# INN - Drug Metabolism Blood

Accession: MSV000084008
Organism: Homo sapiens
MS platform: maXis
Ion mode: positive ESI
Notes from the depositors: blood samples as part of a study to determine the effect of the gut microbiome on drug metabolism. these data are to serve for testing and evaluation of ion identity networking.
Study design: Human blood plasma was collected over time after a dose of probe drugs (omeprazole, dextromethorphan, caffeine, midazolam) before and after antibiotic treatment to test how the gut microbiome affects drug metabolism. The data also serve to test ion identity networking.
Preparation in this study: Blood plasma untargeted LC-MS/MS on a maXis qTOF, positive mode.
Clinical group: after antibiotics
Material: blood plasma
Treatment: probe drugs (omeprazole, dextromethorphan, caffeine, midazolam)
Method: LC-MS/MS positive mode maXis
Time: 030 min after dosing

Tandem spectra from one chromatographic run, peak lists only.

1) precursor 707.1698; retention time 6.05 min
206.8931 2
287.0141 1
298.0798 1
355.0648 2
357.0623 2
373.0970 3
429.0937 2
445.1136 2
447.1202 2
707.1693 100

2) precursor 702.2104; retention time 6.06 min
223.0636 30
297.0797 46
299.0605 24
355.0693 81
356.0661 29
371.0984 100
372.0987 44
429.0835 43
431.0838 27
445.1212 47

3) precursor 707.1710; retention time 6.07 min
198.8636 1
225.0646 1
283.0509 2
297.0762 2
357.0668 2
358.0749 1
371.0975 1
372.1029 1
373.0967 4
707.1686 100

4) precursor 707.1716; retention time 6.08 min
82.9435 4
239.1068 5
298.0855 5
341.9751 4
357.0661 4
375.0887 6
430.0906 5
474.7333 4
644.0012 6
707.1682 100

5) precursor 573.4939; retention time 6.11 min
80.9472 14
82.9425 8
132.9774 8
200.8583 8
363.2971 9
373.1242 8
401.9265 8
405.1770 7
507.8293 9
573.4948 100

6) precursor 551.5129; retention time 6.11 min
80.9479 92
266.7760 50
281.8478 57
282.2782 53
313.2773 57
314.7911 40
335.8751 57
475.3003 40
510.2018 44
551.5203 100

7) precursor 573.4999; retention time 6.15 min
80.9472 19
234.1918 9
267.1526 10
320.2525 11
325.7943 11
337.9171 9
355.7849 13
395.2538 11
496.2747 10
573.4973 100

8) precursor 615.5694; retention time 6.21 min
80.9452 11
165.9199 13
185.1412 12
259.9321 9
274.8886 10
291.1517 10
375.1887 10
540.0207 11
559.5137 22
615.5755 100

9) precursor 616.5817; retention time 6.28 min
188.0062 37
190.9034 28
227.8881 33
293.8672 31
331.9536 33
381.3306 28
477.9912 36
539.9843 34
558.0144 36
616.5744 100

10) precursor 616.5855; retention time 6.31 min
80.9460 36
190.9043 34
309.0396 31
333.9469 31
455.9818 47
476.0043 40
540.0089 88
558.0099 34
602.0346 34
616.5817 100

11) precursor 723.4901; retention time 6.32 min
158.9626 6
189.1086 6
540.3328 6
551.3329 5
552.3267 9
607.3894 15
663.4485 20
664.4500 6
685.4314 100
686.4373 66

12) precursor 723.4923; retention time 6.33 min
184.0658 8
439.2028 7
552.3268 7
607.3949 14
608.3826 8
663.4547 23
664.4589 12
685.4411 100
686.4372 38
687.4422 10

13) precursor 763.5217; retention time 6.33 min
101.0698 21
124.9929 11
184.0707 100
185.0757 13
227.8822 11
372.7373 11
426.7198 12
598.9741 12
647.5653 10
760.6310 15

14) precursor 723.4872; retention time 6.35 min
551.3277 9
607.3940 7
663.4490 18
664.4554 11
685.4338 100
686.4412 27
687.4637 6

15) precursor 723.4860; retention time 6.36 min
495.2721 7
551.3256 14
552.3245 5
607.3965 10
608.3992 6
663.4556 18
664.4573 8
685.4353 100
686.4398 37
687.4512 4

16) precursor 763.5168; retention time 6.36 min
101.0703 73
139.0025 11
184.0727 100
218.9190 11
250.1801 9
327.8999 9
340.8407 9
439.1982 8
619.5443 10
663.4687 10

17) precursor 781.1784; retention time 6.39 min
116.0901 8
124.0884 6
184.0726 54
284.8157 7
301.0589 8
355.0756 9
361.0121 7
373.0970 9
417.0478 7
781.1863 100

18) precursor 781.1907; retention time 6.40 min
184.0708 31
355.0687 12
356.0652 8
357.0729 7
372.0992 6
373.1018 10
445.1263 7
447.1284 6
495.2612 7
781.1889 100

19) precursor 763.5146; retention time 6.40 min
101.0701 100
184.0717 68
303.0831 9
303.9370 9
581.7021 9
760.5324 9
760.5859 13
761.5043 9
761.5923 14
761.6423 14

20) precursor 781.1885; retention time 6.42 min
184.0721 3
223.0623 5
299.0637 6
355.0648 4
356.0682 9
357.0674 9
371.1021 8
372.1002 7
445.1240 4
781.1877 100

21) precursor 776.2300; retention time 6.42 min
184.0730 28
299.0592 49
341.0177 27
355.0678 100
356.0651 38
359.0267 28
371.0994 94
373.1033 35
429.0892 39
445.1234 44

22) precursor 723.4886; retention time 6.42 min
495.2652 7
551.3267 15
607.3901 10
608.3970 5
663.4537 24
664.4586 15
665.4580 5
685.4345 100
686.4423 35
687.4500 6

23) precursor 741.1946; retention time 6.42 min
225.0435 16
281.0551 22
295.1065 15
299.0620 100
355.0801 30
359.0248 19
415.0351 23
429.0814 25
503.1031 25
685.4370 46

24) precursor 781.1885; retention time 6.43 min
184.0723 9
298.0765 3
355.0720 9
356.0716 6
357.0671 4
371.1046 7
372.1006 10
374.1042 5
447.1132 4
781.1871 100

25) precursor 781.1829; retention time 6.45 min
184.0716 43
356.0641 10
371.0994 10
372.0958 11
373.0976 14
429.0959 17
569.3295 11
638.4406 10
689.3984 11
781.1895 100

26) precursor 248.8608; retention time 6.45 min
80.9464 7
90.9775 12
124.0856 100
125.0885 37
148.0502 8
191.1048 5
233.1057 7

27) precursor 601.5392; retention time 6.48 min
80.9488 100
126.0636 34
198.8714 34
221.1223 29
243.0974 44
250.1367 36
315.1411 28
363.9459 41
461.3906 28
513.7650 38

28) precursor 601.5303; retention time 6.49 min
200.8586 11
392.7911 12
395.0220 10
468.4272 10
501.3668 10
508.3544 12
524.6572 11
546.9937 14
598.6415 15
601.5271 100

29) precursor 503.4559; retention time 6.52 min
80.9462 17
169.0922 11
174.9996 10
209.0576 15
215.0194 10
333.8221 10
377.1791 10
385.1326 11
501.3876 15
503.4565 100

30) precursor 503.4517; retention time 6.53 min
80.9455 9
131.9355 8
132.9857 9
242.8484 10
368.9876 9
371.2016 9
420.7856 8
471.9964 11
501.3290 8
503.4510 100

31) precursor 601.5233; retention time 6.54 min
184.9901 12
206.8986 11
263.0923 12
299.1176 11
391.7661 13
431.8539 11
437.1808 14
598.3782 11
599.5064 15
601.5240 100

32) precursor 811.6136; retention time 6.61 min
184.0703 100
184.0966 11
196.8629 12
527.4232 11
605.5425 16
609.3175 12
627.5344 18
751.5215 28
809.5989 19
811.6031 85

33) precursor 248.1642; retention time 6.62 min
80.9485 12
124.0863 100
191.0347 5
203.9056 6
206.1440 5
230.1496 5

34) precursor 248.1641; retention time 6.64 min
80.9468 11
124.0585 6
124.0859 100
125.0857 9
139.0829 11
148.0853 14
165.1211 10
189.0897 7
189.1121 10
207.1376 7

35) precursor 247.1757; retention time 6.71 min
80.9475 8
124.0857 100
125.0889 13
129.9372 4
131.9387 5
148.0874 5
189.1117 6
206.1329 4

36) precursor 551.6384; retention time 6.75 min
117.9613 6
149.0497 7
153.0860 7
175.0097 6
203.0428 9
206.9013 14
239.1194 7
259.1291 7
492.0626 7
551.6343 100

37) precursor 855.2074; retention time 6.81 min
297.0825 7
355.0687 8
357.0709 8
359.0287 8
371.1014 6
372.1024 19
374.0848 12
429.0842 6
636.5106 6
855.2065 100

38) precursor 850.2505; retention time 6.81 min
223.0631 98
281.0521 36
299.0631 51
301.0571 36
355.0691 100
357.0676 44
371.1001 62
372.1029 68
373.0893 55
445.1223 51

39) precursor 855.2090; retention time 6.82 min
167.0531 7
221.0813 6
223.0588 7
355.0686 14
356.0722 5
371.0982 10
373.1013 12
446.1198 6
447.1106 6
855.2091 100

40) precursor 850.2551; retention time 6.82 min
223.0621 53
281.0522 29
285.0037 38
297.0789 31
299.0779 29
355.0708 100
357.0580 27
359.0277 37
371.0969 42
429.0896 50

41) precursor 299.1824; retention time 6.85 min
80.9478 68
92.9808 59
185.0053 100
255.2929 83

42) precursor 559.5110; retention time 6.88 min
80.9463 25
178.0443 13
216.9177 16
256.8178 19
320.9705 10
375.1531 11
379.2824 10
381.1876 14
518.1559 10
559.5137 100

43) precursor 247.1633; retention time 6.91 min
80.9455 5
124.0848 100
125.0839 5
148.0813 7
165.1128 9
190.9956 5
192.0695 4
207.1377 9
247.1638 14

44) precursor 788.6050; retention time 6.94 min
87.0987 7
104.1085 9
184.0707 100
190.9023 7
217.0707 9
258.8964 7
389.8915 8
479.0900 8
616.5543 9
786.6041 11

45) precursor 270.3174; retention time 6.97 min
138.9016 92
141.1115 92
186.2181 100
197.1541 82
207.9879 67
228.0973 64
254.2416 56

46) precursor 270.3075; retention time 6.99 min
128.9544 61
254.2521 100

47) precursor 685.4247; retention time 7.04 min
167.0491 59
176.0662 66
180.8951 64
200.8515 60
212.8331 59
309.9879 100
329.0939 59
353.0784 59
369.3460 71
514.0496 64

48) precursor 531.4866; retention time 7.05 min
83.0218 15
172.0231 12
176.9341 12
189.8931 15
266.8572 12
383.3221 12
405.2239 11
442.7847 11
529.6723 12
531.4788 100

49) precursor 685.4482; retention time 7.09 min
107.9640 9
248.9842 9
322.9568 8
333.1624 8
372.1682 8
376.8713 9
461.8884 8
683.4376 9
683.5916 9
685.4404 100

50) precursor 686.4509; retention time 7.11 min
216.9184 25
354.9003 13
373.8702 14
426.9908 20
432.6695 13
509.9777 15
517.7605 15
559.4094 15
561.6440 15
686.4509 100

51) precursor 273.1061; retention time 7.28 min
254.1377 76
254.2433 50
256.2566 53
271.3177 100

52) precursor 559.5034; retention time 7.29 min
80.9460 15
90.9760 11
126.0260 11
212.9692 11
215.1296 13
255.0560 10
256.8219 12
306.8628 10
557.3834 12
559.5107 100

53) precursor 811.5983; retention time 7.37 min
146.9802 43
184.0722 100
247.2428 12
254.8320 15
605.5510 17
627.5306 11
627.5720 11
628.3864 11
681.6445 21
811.5922 18

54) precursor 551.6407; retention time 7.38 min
176.0618 9
190.9021 11
226.9516 8
240.0582 10
246.8563 8
251.1269 12
298.3470 18
303.9494 8
433.0985 10
551.6354 100
